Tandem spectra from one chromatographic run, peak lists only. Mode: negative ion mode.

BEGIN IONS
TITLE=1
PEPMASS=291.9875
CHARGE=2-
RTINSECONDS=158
291.9870 95
228.0249 100
214.9687 20
214.9440 5
60.9412 5
END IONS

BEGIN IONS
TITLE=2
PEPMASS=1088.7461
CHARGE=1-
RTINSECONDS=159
893.6141 44
706.2784 57
665.7410 41
635.9870 46
508.3531 48
436.4843 35
282.1831 40
256.2024 40
197.1291 100
190.8188 33
186.1228 48
155.0811 60
143.1181 61
END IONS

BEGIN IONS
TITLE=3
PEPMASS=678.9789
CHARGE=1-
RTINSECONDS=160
338.9159 19
250.2918 19
217.0552 98
175.1875 22
166.9917 100
79.0540 21
67.9323 21
END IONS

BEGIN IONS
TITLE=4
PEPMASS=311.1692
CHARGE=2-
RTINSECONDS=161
311.1688 100
293.2111 2
290.9864 6
217.4660 6
184.0202 1
183.0116 10
179.9656 1
174.7594 2
136.9078 2
132.8635 1
117.3535 2
93.5233 1
END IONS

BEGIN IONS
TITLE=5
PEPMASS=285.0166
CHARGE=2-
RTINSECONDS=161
308.5949 8
264.9899 29
257.0218 100
244.9829 10
217.1722 35
216.9899 17
202.8981 7
136.8196 9
129.1887 7
116.6494 7
91.0874 8
89.6557 9
82.1081 8
77.0399 7
60.7000 12
52.6268 8
51.7519 6
END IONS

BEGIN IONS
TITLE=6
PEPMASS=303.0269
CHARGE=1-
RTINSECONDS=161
282.9791 22
262.9946 17
257.0222 100
254.9869 12
217.1677 45
216.9892 24
184.8139 12
163.8628 11
106.0744 11
END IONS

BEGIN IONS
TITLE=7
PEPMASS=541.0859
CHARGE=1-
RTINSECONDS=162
497.0963 100
368.9921 12
283.9459 15
215.1070 94
213.0141 80
169.8690 13
85.1159 11
63.9676 11
60.8993 31
55.0700 11
END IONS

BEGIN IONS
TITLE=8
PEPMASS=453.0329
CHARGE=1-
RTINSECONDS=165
453.0341 100
405.6516 9
302.2307 10
213.0140 43
143.0098 21
139.0263 8
END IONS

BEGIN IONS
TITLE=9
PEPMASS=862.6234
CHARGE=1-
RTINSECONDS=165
462.6516 52
302.1873 85
213.0137 100
148.9599 51
60.9847 99
END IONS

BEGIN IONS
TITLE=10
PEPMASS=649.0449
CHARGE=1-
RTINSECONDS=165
649.0414 100
539.7598 16
498.4966 15
435.0252 22
297.3516 13
262.3310 13
189.1367 15
60.9835 30
60.9804 17
END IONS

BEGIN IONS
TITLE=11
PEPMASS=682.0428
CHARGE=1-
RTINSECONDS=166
682.0438 84
491.1107 66
453.0336 100
213.0148 70
96.0578 53
60.9901 83
60.9872 65
END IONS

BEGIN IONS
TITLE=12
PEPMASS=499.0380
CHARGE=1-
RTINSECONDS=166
453.0328 71
366.5763 15
280.4819 18
247.8101 15
236.5545 15
221.2837 17
215.3041 100
189.1822 14
134.7548 15
93.6621 15
60.8600 22
END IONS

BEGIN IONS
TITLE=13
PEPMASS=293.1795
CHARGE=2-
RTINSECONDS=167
293.1792 100
252.9900 2
229.0277 3
217.3142 4
193.1599 3
96.9590 41
60.6908 2
END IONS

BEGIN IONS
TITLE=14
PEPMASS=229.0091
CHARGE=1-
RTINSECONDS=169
229.0090 100
END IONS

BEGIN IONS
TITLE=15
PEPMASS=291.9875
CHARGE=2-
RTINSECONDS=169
291.9872 100
228.0249 91
215.6964 16
END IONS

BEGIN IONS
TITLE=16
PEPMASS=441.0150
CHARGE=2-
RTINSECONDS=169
441.0161 100
390.5020 6
255.4158 5
215.7075 11
215.6819 30
124.5701 6
96.9587 6
64.3197 5
60.8106 11
END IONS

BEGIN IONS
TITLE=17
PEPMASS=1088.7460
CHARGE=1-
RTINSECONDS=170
1088.7472 100
893.6223 27
842.1044 17
737.5215 19
508.3495 30
256.2032 18
214.9433 45
214.9173 97
197.1287 45
186.1240 26
143.1171 27
101.0706 18
END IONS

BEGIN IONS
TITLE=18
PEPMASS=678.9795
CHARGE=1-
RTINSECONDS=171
607.6099 25
325.9811 23
301.7732 22
230.2425 23
211.9740 21
166.9916 100
164.0095 22
133.1503 19
71.9785 20
END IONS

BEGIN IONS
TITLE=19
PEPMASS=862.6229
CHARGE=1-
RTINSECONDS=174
713.7949 56
673.2188 50
271.0568 49
270.3042 46
213.0137 100
173.1217 49
80.8877 43
72.1064 41
60.9845 78
END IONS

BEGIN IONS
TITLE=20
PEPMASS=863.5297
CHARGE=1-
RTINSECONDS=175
707.5858 30
475.0262 31
302.2357 54
268.9833 31
234.1364 34
213.0131 100
75.8751 30
68.0256 29
END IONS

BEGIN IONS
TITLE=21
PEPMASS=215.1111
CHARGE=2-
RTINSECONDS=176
218.9560 32
194.9868 57
186.9140 17
186.8976 87
166.9922 36
157.8616 28
146.5143 17
139.8720 15
125.8722 72
122.8937 100
120.8920 16
89.7842 16
87.3844 14
63.3152 14
60.6325 18
50.1182 14
END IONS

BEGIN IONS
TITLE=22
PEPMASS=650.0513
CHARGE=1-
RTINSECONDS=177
650.0499 99
213.0153 48
141.0772 44
102.0327 39
96.9630 36
60.9865 100
51.0649 45
END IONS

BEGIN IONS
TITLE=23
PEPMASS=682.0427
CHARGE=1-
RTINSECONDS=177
682.0459 50
453.0338 100
213.0143 53
200.8833 31
60.9827 83
END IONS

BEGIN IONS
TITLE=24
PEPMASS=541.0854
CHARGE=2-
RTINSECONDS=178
497.0959 65
445.7365 10
293.3664 7
256.2363 18
255.2333 100
217.1884 16
217.1643 18
213.0135 61
80.3739 8
63.4184 8
60.7023 10
60.6993 9
59.3459 7
57.4574 7
56.5837 6
52.6387 7
51.0440 7
50.9250 8
END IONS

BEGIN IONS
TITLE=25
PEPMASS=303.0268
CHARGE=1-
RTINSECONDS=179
282.9814 38
262.9914 18
257.0217 100
254.9866 13
217.1713 45
216.9891 13
END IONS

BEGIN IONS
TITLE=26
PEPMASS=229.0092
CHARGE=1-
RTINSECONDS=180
229.0091 100
END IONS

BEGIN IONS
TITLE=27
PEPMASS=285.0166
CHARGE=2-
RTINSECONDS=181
302.1974 10
264.9898 26
257.0220 100
249.3679 7
244.9850 26
222.5623 8
217.4527 32
217.4306 12
178.9917 10
102.2430 9
85.9440 8
52.9909 8
51.1635 9
END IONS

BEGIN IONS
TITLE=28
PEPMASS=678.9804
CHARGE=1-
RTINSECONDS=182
670.3600 27
566.6277 27
538.5208 26
314.9861 27
220.7688 29
217.0657 77
166.9922 100
67.0771 22
END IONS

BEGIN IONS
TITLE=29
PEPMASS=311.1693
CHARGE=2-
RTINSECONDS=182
313.9597 1
311.1689 100
293.2122 2
290.9855 3
250.9939 1
218.4233 1
215.0064 11
183.0112 8
163.6222 1
136.9086 3
76.2759 1
69.1186 1
69.0250 2
60.9249 3
52.6198 1
END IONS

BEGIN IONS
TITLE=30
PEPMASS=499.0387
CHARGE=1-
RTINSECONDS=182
453.0309 100
302.1947 19
271.8474 16
213.0141 31
173.8842 18
146.1014 19
END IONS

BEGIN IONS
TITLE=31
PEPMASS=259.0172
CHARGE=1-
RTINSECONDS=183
259.0172 100
257.0041 1
239.0129 6
231.0258 1
217.9899 2
214.0170 1
213.0139 26
211.0155 3
192.9892 1
189.0165 1
163.0162 3
143.0106 9
END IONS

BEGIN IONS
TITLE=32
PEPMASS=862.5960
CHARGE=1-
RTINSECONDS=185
776.6021 49
515.2914 47
342.6790 54
302.2366 100
250.7161 57
213.0132 70
60.9827 79
END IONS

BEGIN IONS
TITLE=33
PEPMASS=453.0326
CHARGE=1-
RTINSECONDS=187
453.0346 100
259.2724 8
226.7603 7
213.0136 46
143.0111 13
END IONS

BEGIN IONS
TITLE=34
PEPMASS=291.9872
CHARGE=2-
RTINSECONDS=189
291.9871 100
228.0250 100
217.3406 9
END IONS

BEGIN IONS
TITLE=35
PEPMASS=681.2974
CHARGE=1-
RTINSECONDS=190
452.0435 36
439.0978 35
422.3009 35
99.0476 32
85.0919 34
78.9580 100
76.0169 29
60.9851 64
END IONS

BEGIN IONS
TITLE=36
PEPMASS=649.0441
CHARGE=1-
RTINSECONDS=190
649.0476 100
553.0718 20
451.5526 19
435.0208 52
363.8015 26
273.0219 19
172.8323 22
END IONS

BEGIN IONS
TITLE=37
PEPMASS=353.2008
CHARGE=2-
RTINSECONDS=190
353.2001 100
307.0208 7
266.9856 9
217.1789 21
201.5345 7
164.0549 5
155.2892 6
99.0833 5
96.9589 34
90.6495 6
88.3825 5
68.4453 6
60.7013 10
END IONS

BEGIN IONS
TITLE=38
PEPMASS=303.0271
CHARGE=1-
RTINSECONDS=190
282.9786 26
262.9909 14
257.0210 100
217.1671 43
216.9897 28
170.0850 11
102.0934 10
54.9378 9
53.8921 9
END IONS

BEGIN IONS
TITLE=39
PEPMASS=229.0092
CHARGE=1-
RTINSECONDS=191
229.0090 100
END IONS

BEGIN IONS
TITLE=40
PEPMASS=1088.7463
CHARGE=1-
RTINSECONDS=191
1088.7316 82
994.1096 53
706.2739 60
393.0307 39
389.8530 44
302.1872 100
295.7718 43
228.9136 52
197.1288 90
186.1242 45
183.1123 52
155.0819 66
112.9429 46
98.9986 42
END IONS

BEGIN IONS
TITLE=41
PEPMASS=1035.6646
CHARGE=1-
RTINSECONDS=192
551.4532 21
480.3091 33
433.7536 19
426.3712 20
275.9563 21
255.2323 100
234.1328 23
82.0646 22
72.0532 19
END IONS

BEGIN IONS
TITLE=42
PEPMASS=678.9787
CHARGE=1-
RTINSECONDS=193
601.0536 25
583.3397 22
322.3190 22
314.9862 24
252.8574 25
218.9663 37
218.9449 26
166.9918 100
82.0140 19
50.0109 19
END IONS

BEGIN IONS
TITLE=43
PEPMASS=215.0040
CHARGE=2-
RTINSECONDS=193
195.0057 18
194.9879 100
166.9915 56
146.5343 14
137.0559 12
128.9946 31
125.8721 23
122.8930 20
118.1768 12
116.9944 18
112.9841 18
96.9586 13
68.9946 12
60.9413 24
54.6707 13
54.2871 11
51.9544 10
END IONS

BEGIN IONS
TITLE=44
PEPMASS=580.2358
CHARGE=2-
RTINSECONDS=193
536.2443 28
367.0341 15
314.0108 10
302.2287 9
255.2319 13
224.0691 36
217.0478 32
210.0534 30
206.5907 8
176.4389 8
78.9578 100
60.8859 8
60.7076 14
53.2293 9
END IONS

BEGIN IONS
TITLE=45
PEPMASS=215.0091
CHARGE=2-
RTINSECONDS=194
215.0128 80
205.1766 15
195.0054 28
194.9867 100
177.7245 17
166.9915 52
154.9820 16
128.9945 36
125.8723 23
114.9402 18
112.9844 17
112.9671 14
83.5170 15
83.0500 15
78.8559 15
75.1720 14
63.0408 15
60.9345 32
END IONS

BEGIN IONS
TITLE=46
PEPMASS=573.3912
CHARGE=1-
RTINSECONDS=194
507.9396 12
319.7418 14
288.2927 100
214.9859 41
214.9511 18
162.9117 11
116.8650 10
108.9103 10
60.9889 14
60.9858 17
END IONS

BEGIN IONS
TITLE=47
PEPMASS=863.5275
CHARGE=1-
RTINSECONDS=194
452.9565 13
302.1873 13
215.2407 100
213.0145 24
149.1560 15
END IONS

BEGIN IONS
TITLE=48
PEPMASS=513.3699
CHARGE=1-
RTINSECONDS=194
288.2926 100
224.0685 6
215.2374 30
END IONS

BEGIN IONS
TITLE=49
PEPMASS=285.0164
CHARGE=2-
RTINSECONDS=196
264.9893 25
257.0211 100
244.9835 21
216.9881 11
214.8830 36
214.8564 24
187.9869 8
184.8304 8
178.9917 13
153.3308 7
148.0467 7
88.3244 6
88.3165 7
85.4939 6
82.6608 7
77.8485 7
60.9709 17
56.7104 8
END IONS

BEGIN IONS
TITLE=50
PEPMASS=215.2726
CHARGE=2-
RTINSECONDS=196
218.9452 31
195.0054 25
194.9870 100
166.9923 38
133.6709 13
128.9955 23
125.8723 40
83.2081 11
77.5748 12
60.6339 25
50.5445 11
END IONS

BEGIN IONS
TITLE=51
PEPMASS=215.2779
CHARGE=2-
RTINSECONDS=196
218.9440 45
216.9107 19
195.0058 31
194.9878 100
186.8970 23
166.9922 68
128.9953 23
125.8724 37
122.6680 17
68.9159 17
60.6326 24
52.1399 17
END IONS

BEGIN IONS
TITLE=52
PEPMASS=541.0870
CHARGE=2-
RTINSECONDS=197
481.3150 5
480.3110 14
256.2365 22
255.2332 100
224.0693 9
78.9580 5
END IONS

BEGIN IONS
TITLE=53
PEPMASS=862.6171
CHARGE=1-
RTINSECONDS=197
304.1955 44
218.8652 100
213.0143 45
END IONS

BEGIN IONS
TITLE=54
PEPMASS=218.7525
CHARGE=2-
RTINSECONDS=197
227.6968 22
198.9995 100
198.9820 93
190.9917 56
178.9927 95
170.9872 54
154.9925 42
132.9905 33
89.5881 26
67.3564 28
END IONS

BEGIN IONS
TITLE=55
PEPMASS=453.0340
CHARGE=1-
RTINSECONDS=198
453.0348 100
256.2358 18
255.2339 65
227.0996 9
213.0139 54
196.0385 10
143.0108 25
142.0443 8
60.9861 12
60.9827 9
END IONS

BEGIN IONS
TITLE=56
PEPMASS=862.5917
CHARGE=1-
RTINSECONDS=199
542.5777 61
327.0294 57
213.0138 100
END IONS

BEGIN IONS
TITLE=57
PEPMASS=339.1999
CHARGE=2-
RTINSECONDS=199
339.1997 100
318.9808 5
298.9935 3
278.9860 4
215.4276 17
183.0117 8
162.3313 2
107.5046 2
60.8468 5
END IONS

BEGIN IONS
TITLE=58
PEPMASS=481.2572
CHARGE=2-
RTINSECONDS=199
256.2362 100
255.2328 50
224.0690 9
78.9579 9
END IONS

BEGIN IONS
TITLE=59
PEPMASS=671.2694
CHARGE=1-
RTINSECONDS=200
485.4149 41
396.3138 41
324.8856 41
261.2842 42
218.9971 41
163.0373 38
72.9520 37
60.9839 100
END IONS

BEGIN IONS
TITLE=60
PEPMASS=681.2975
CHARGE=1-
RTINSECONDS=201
453.0395 22
381.3977 25
313.9558 25
213.0149 24
78.9580 100
END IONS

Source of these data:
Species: Mus musculus
Mass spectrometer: Thermo Q Exactive HF-X Orbitrap
Study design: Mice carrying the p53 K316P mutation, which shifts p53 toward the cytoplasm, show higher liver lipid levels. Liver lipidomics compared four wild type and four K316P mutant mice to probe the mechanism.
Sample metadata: extract: water/methanol/MTBE liquid-liquid partition; strain: C57BL/6J; material: liver; method: reversed phase C18 lipidomics, positive/negative switching; genotype: p53 K316P mutant
Dataset: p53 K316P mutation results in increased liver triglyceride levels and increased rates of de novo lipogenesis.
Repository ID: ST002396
